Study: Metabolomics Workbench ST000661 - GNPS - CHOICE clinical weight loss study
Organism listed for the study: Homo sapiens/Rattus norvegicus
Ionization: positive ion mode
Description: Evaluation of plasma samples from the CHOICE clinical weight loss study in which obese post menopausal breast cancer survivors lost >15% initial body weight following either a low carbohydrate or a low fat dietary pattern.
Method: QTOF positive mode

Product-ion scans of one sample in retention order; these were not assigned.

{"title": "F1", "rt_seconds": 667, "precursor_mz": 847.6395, "moz": [550.4915, 602.5223, 548.4753, 549.4877, 547.4714, 576.5043, 601.5186, 574.4915, 847.6380, 830.7286, 575.5010, 573.4888, 263.2369], "h": [10000, 9493, 7722, 5866, 4700, 4298, 4099, 4064, 3190, 2237, 2225, 2094, 460]}

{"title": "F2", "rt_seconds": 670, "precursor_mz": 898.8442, "moz": [601.5179, 599.5032, 881.7591, 603.5334, 600.5081, 863.7493, 263.2369, 577.5181], "h": [10000, 7476, 4727, 630, 609, 483, 472, 439]}

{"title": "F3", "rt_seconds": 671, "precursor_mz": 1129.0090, "moz": [1129.0114, 855.7444, 575.5045, 577.5193, 599.5044, 573.4860, 829.7287, 601.5189, 603.5351, 837.7291, 1111.9800, 551.5039, 261.2206], "h": [10000, 5854, 2019, 1970, 1653, 1412, 985, 723, 558, 355, 310, 267, 239]}

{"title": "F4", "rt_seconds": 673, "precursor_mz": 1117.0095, "moz": [1117.0050, 843.7434, 575.5005, 577.5169, 599.4990, 601.5204, 561.4887, 563.5031, 587.5049, 549.4877, 817.7267, 573.4849, 1099.9794, 589.5179, 603.5353, 857.7593, 551.4980, 615.5329, 871.7740, 819.7444, 829.7131, 591.5363, 815.7164, 537.4890, 825.7432, 523.4637, 565.5118, 605.5457, 845.7601, 263.2378, 547.4668], "h": [10000, 2134, 2104, 1313, 822, 770, 753, 711, 704, 488, 473, 437, 433, 402, 352, 341, 324, 256, 213, 208, 193, 191, 190, 175, 152, 119, 115, 109, 102, 101, 87]}

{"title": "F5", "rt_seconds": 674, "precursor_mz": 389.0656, "moz": [195.0365, 116.9688, 371.0544, 134.9787, 389.0656], "h": [10000, 3574, 1606, 522, 459]}

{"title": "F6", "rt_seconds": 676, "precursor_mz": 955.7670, "moz": [955.7672, 635.5955, 605.5495, 633.5815, 661.6161, 577.5187, 938.8213, 656.5642, 606.5535, 658.5810, 655.5625, 934.7850, 604.5334, 653.5443, 654.5518, 602.5195, 549.4913, 601.5220, 657.5814, 689.6412, 607.5641, 603.5317, 599.5056, 315.2706, 867.6668, 675.6252, 663.6235, 575.5042, 937.7642, 673.5205, 952.7142, 608.5737, 654.5741, 627.5297, 316.2706, 600.5204], "h": [10000, 1121, 839, 829, 731, 710, 594, 428, 389, 298, 268, 219, 217, 209, 198, 151, 141, 134, 133, 130, 129, 109, 103, 102, 102, 101, 100, 100, 91, 86, 85, 82, 79, 76, 73, 73]}

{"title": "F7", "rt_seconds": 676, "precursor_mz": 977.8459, "moz": [977.8420, 960.8066, 675.6216, 673.6123, 629.5513, 601.5181, 602.5225, 599.4979, 654.5533, 627.5208, 652.5454, 630.5537, 680.5647, 974.6921, 678.6162, 603.5292, 263.2357, 575.5086, 677.5516, 959.7108, 771.6118, 678.5507, 632.5591, 628.5402, 908.7743, 602.5132, 605.5289, 972.7751, 337.2695, 577.5192, 339.2798, 704.5622, 680.5891, 678.5776, 632.4931], "h": [10000, 490, 368, 320, 284, 274, 253, 195, 187, 158, 136, 134, 130, 125, 121, 114, 113, 109, 104, 103, 92, 84, 84, 83, 80, 79, 65, 62, 61, 56, 55, 53, 52, 52, 50]}

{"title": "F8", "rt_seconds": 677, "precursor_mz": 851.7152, "moz": [578.5222, 577.5181, 552.5058, 551.5021, 550.4884, 606.5530], "h": [10000, 5164, 4601, 2618, 524, 454]}

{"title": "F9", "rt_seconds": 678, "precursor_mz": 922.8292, "moz": [601.5182, 625.5179, 905.7556, 575.5019, 623.5018, 599.5022, 621.5820, 649.5168, 908.7772, 577.5137, 649.6137, 287.2373, 337.2735, 579.5350, 339.2912, 269.2269, 607.5652, 919.8512, 203.1786], "h": [10000, 5263, 4528, 4506, 3467, 1519, 1313, 1241, 1113, 1111, 956, 654, 598, 559, 512, 476, 475, 466, 421]}

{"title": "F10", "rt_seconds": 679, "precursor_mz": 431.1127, "moz": [237.0837, 195.0367, 116.9687, 431.1175], "h": [10000, 7949, 1987, 441]}

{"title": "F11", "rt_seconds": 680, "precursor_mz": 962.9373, "moz": [689.6360, 665.6345, 576.5073, 664.6313, 688.6319, 577.5090, 663.6229, 662.6115, 575.5026, 604.5367, 661.6070, 605.5419, 687.6274, 660.5991, 603.5342, 959.8524, 945.8751, 691.6518, 880.7428], "h": [10000, 9364, 8384, 7958, 7322, 7144, 5563, 3664, 3214, 2816, 2339, 2260, 1740, 1405, 1043, 741, 643, 571, 403]}

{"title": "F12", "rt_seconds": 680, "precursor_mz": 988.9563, "moz": [689.6372, 691.6511, 602.5231, 688.6324, 690.6478, 603.5269, 601.5193, 971.8893, 687.6267, 715.6526, 576.5081, 577.5114, 604.5382, 605.5413, 714.6448, 985.7809], "h": [10000, 8171, 7661, 7093, 6834, 6507, 2750, 2458, 2131, 737, 674, 523, 513, 476, 449, 440]}
